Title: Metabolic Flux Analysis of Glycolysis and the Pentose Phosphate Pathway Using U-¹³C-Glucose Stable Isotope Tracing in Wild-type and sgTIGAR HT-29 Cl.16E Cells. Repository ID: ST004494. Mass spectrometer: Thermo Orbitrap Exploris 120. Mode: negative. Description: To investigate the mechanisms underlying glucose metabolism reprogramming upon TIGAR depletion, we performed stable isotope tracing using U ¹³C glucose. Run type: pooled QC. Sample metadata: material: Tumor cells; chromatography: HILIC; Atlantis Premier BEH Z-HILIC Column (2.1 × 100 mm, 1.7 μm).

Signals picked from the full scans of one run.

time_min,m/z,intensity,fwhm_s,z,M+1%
5.45,544.189,3.6e4,4,1,19
5.46,443.141,6.8e4,4,1,18
5.46,425.130,3.7e4,4,1,24
5.49,819.289,3.3e4,3,1,34
5.50,469.029,7.6e4,9,-,-
5.50,739.000,4.0e4,6,1,20
5.51,410.987,1.3e5,8,1,12
5.51,574.994,8.0e4,7,1,17
5.51,656.997,7.6e4,7,-,-
5.51,492.991,6.0e4,7,1,11
5.51,633.036,5.1e4,7,-,-
5.51,632.953,3.2e4,7,1,16
5.51,754.975,3.0e4,7,1,24
5.51,614.985,2.9e4,7,1,18
5.52,672.972,4.7e4,7,1,20
5.52,635.003,3.7e4,7,1,51
5.52,550.949,3.5e4,7,-,-
5.52,447.035,7.6e4,7,1,24
5.52,551.032,6.5e4,9,1,18
5.52,464.956,5.5e4,6,1,10
5.52,546.960,5.4e4,6,1,14
5.52,590.968,4.5e4,7,1,14
5.52,717.006,3.7e4,7,1,33
5.52,552.999,3.6e4,7,1,58
5.52,529.038,3.3e4,7,1,26
5.52,568.941,3.1e4,6,-,-
5.53,650.944,2.9e4,6,-,-
5.54,442.975,4.6e4,6,-,-
5.55,438.998,3.4e4,2,-,-
5.55,412.032,3.3e4,3,-,-
5.56,396.114,3.8e4,1,-,-
5.57,790.045,1.9e5,2,-,-
5.57,800.067,1.9e5,2,-,-
5.57,421.066,1.6e5,2,-,-
5.57,887.099,1.5e5,2,-,-
5.57,912.019,8.6e4,5,-,-
5.57,972.558,2.1e5,3,-,-
5.57,990.031,2.0e5,4,-,-
5.57,909.082,1.7e5,3,-,-
5.57,994.541,1.1e5,3,2,80
5.57,897.049,7.0e4,4,-,-
5.58,617.058,2.3e5,2,-,-
5.58,636.039,2.2e5,3,2,44
5.58,632.068,2.2e5,2,-,-
5.58,658.023,2.0e5,3,2,50
5.58,688.065,1.9e5,3,1,50
5.58,962.063,1.7e5,3,2,75
5.58,402.995,1.5e5,2,-,-
5.58,401.015,1.2e5,2,-,-
5.58,709.052,1.1e5,1,-,-
5.58,672.020,1.1e5,2,-,-
5.58,931.590,1.0e5,2,-,-
5.58,976.060,9.5e4,2,-,-
5.58,1039.585,8.4e4,2,-,-
5.58,874.050,8.4e4,4,-,-
5.58,993.546,8.4e4,2,-,-
5.58,740.031,7.9e4,3,-,-
5.58,691.536,7.8e4,3,-,-
5.58,727.979,7.0e4,3,-,-
5.58,1006.018,6.9e4,3,-,-
5.58,820.540,6.8e4,3,2,121
5.58,580.044,5.3e4,3,-,-
5.59,965.069,2.7e5,2,-,-
5.59,975.557,2.6e5,2,-,-
5.59,968.052,2.6e5,3,1,21
5.59,650.538,2.5e5,2,-,-
5.59,691.036,2.3e5,3,-,-
5.59,686.015,2.0e5,3,-,-
5.59,699.024,1.9e5,2,-,-
5.59,792.049,1.6e5,4,1,36
5.59,950.572,1.6e5,2,-,-
5.59,986.549,1.5e5,2,-,-
5.59,996.066,1.2e5,3,-,-
5.59,670.543,1.2e5,3,-,-
5.59,983.547,1.2e5,2,2,91
5.59,754.023,1.1e5,4,-,-
5.59,688.032,1.1e5,3,-,-
5.59,681.534,9.4e4,2,-,-
5.59,679.019,9.2e4,3,-,-
5.59,617.557,8.1e4,2,-,-
5.59,661.029,8.1e4,3,-,-
5.59,902.036,8.0e4,3,-,-
5.60,896.046,1.8e5,4,-,-
5.60,830.018,1.6e5,4,1,65
5.60,1012.015,1.6e5,4,1,42
5.60,815.046,1.5e5,4,-,-
5.60,769.995,1.5e5,4,-,-
5.60,842.013,1.5e5,3,-,-
5.60,735.014,1.2e5,4,-,-
5.60,699.526,7.7e4,2,-,-
5.60,702.026,7.3e4,4,-,-
5.60,1038.577,7.1e4,4,-,-
5.60,791.976,7.1e4,4,-,-
5.60,1027.989,5.7e4,4,-,-
5.61,942.107,2.8e5,2,-,-
5.61,685.021,8.9e4,4,-,-
5.62,603.018,1.7e5,4,-,-
5.62,636.082,1.3e5,2,-,-
5.62,797.025,7.8e4,3,1,26
5.62,476.968,5.8e4,3,-,-
5.62,658.064,5.8e4,2,-,-
5.62,505.024,5.2e4,2,-,-
5.62,396.114,4.5e4,3,-,-
5.62,523.990,3.5e4,3,-,-
5.62,496.970,3.4e4,3,-,-
5.62,740.967,3.2e4,3,-,-
5.62,760.181,2.8e4,2,-,-
5.63,775.044,2.7e5,3,1,22
5.63,398.022,2.0e5,3,-,-
5.63,468.999,1.7e5,2,-,-
5.63,454.986,1.5e5,4,1,10
5.63,715.023,1.4e5,2,1,23
5.63,483.042,1.3e5,2,-,-
5.63,499.034,1.2e5,3,-,-
5.63,682.048,1.2e5,2,-,-
5.63,756.038,1.1e5,2,1,18
5.63,1023.065,1.0e5,2,1,27
5.63,841.057,8.4e4,2,-,-
5.63,1009.076,7.5e4,2,-,-
5.63,729.018,7.3e4,2,-,-
5.63,972.115,7.2e4,2,-,-
5.63,813.000,7.0e4,3,-,-
5.63,950.132,6.5e4,2,-,-
5.63,536.015,6.5e4,2,2,50
5.63,778.020,6.2e4,3,-,-
5.63,704.033,6.2e4,2,2,42
5.63,872.046,5.6e4,2,-,-
5.63,420.004,5.3e4,3,-,-
5.63,750.999,4.8e4,3,-,-
5.63,682.552,4.8e4,2,-,-
5.63,730.995,4.7e4,2,-,-
5.63,863.038,4.4e4,2,-,-
5.63,1040.067,4.0e4,2,-,-
5.63,772.010,3.9e4,2,-,-
5.63,480.128,3.7e4,2,-,-
5.63,595.993,3.5e4,2,-,-
5.63,533.010,3.4e4,2,-,-
5.63,577.015,3.4e4,2,-,-
5.63,834.980,3.4e4,3,-,-
5.63,779.266,3.3e4,3,-,-
5.64,543.063,2.7e5,2,1,15
5.64,675.022,2.5e5,3,1,20
5.64,653.040,2.4e5,3,1,19
5.64,665.051,2.2e5,2,1,20
5.64,941.147,2.1e5,2,-,-
5.64,1029.074,2.1e5,2,1,30
5.64,687.033,2.1e5,2,-,-
5.64,996.101,2.1e5,2,2,67
5.64,769.036,1.9e5,3,1,22
5.64,1001.084,1.9e5,2,1,29
5.64,709.014,1.9e5,2,-,-
5.64,697.004,1.8e5,3,1,15
5.64,791.018,1.8e5,3,1,23
5.64,828.083,1.7e5,2,-,-
5.64,839.075,1.6e5,2,2,52
5.64,985.610,1.5e5,2,-,-
5.64,734.055,1.5e5,2,1,14
5.64,850.066,1.2e5,2,-,-
5.64,1011.054,1.2e5,3,1,41
5.64,993.096,1.1e5,2,1,50
5.64,989.071,1.1e5,2,-,-
5.64,536.989,1.0e5,4,1,23
5.64,979.104,9.5e4,2,-,-
5.64,1033.035,8.6e4,3,1,50
5.64,707.036,8.2e4,2,-,-
5.64,817.091,7.9e4,2,-,-
5.64,1015.079,7.3e4,2,-,-
5.64,395.035,7.2e4,3,-,-
5.64,998.084,6.8e4,2,-,-
5.64,861.059,6.8e4,2,2,64
5.64,718.985,6.8e4,4,1,27
5.64,847.062,6.7e4,2,-,-
5.64,753.059,6.4e4,3,-,-
5.64,858.052,5.9e4,2,-,-
5.64,690.035,5.9e4,2,2,54
5.64,525.023,5.8e4,2,2,35
5.64,693.542,5.7e4,2,-,-
5.64,1037.062,5.6e4,2,-,-
5.64,1018.585,5.3e4,2,-,-
5.64,417.017,5.2e4,3,-,-
5.64,701.028,4.9e4,2,-,-
5.64,1045.038,4.9e4,2,-,-
5.64,836.070,4.8e4,2,-,-
5.64,723.009,4.7e4,2,-,-
5.64,869.044,4.5e4,2,-,-
5.64,857.044,4.1e4,3,-,-
5.64,747.056,4.0e4,2,-,-
5.64,881.566,3.7e4,2,-,-
5.64,544.002,3.5e4,2,-,-
5.64,806.993,3.3e4,3,-,-
5.64,1028.048,3.2e4,2,-,-
5.64,1029.575,3.1e4,2,-,-
5.64,891.025,3.1e4,2,-,-
5.64,785.008,3.0e4,3,-,-
5.64,900.050,2.8e4,2,-,-
5.64,840.112,1.6e5,2,-,-
5.64,504.077,1.4e5,3,-,-
5.64,862.093,1.1e5,2,-,-
5.64,526.060,8.6e4,3,-,-
5.64,618.992,6.9e4,4,1,20
